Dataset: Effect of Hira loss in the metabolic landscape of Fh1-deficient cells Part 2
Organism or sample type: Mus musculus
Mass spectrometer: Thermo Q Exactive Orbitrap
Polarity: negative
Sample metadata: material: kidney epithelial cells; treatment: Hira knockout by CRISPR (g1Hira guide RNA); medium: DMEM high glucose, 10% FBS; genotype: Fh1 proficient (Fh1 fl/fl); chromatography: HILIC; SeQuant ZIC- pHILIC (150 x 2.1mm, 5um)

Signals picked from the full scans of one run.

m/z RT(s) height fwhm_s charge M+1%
167.054 370 6.6e4 15 - -
170.082 371 1.2e5 174 - -
380.187 371 8.2e4 31 - -
168.078 372 9.7e4 24 - -
96.978 372 7.0e4 102 - -
242.080 374 1.5e5 33 - -
118.051 375 2.7e5 146 - -
171.078 375 2.1e5 33 - -
85.030 377 6.0e5 54 - -
102.064 377 5.6e5 159 - -
101.024 377 2.9e5 143 - -
78.919 377 1.8e5 33 - -
268.140 377 7.0e4 9 - -
80.917 379 2.6e5 11 - -
149.046 379 7.1e4 8 - -
215.047 381 1.3e5 63 - -
244.171 381 9.9e4 30 - -
213.036 382 6.8e4 11 - -
78.919 384 6.1e5 6 - -
321.167 384 4.8e5 18 1 17
310.119 384 9.3e4 14 - -
340.105 384 7.5e4 16 - -
362.150 385 1.6e5 18 - -
216.099 385 1.6e5 41 - -
265.074 385 1.3e5 19 - -
280.104 385 8.1e4 13 - -
149.046 385 7.7e4 20 - -
103.999 386 4.5e5 170 - -
311.116 386 3.1e5 15 1 12
389.194 386 2.6e5 21 1 24
214.057 386 1.3e5 20 - -
173.043 386 1.1e5 16 - -
133.051 386 7.3e4 19 - -
187.038 387 1.0e5 23 - -
108.022 387 6.7e4 105 - -
114.050 389 6.8e4 23 - -
303.100 390 8.7e4 24 - -
114.052 390 8.2e4 5 - -
266.125 391 3.8e5 19 1 12
73.030 392 8.6e5 16 - -
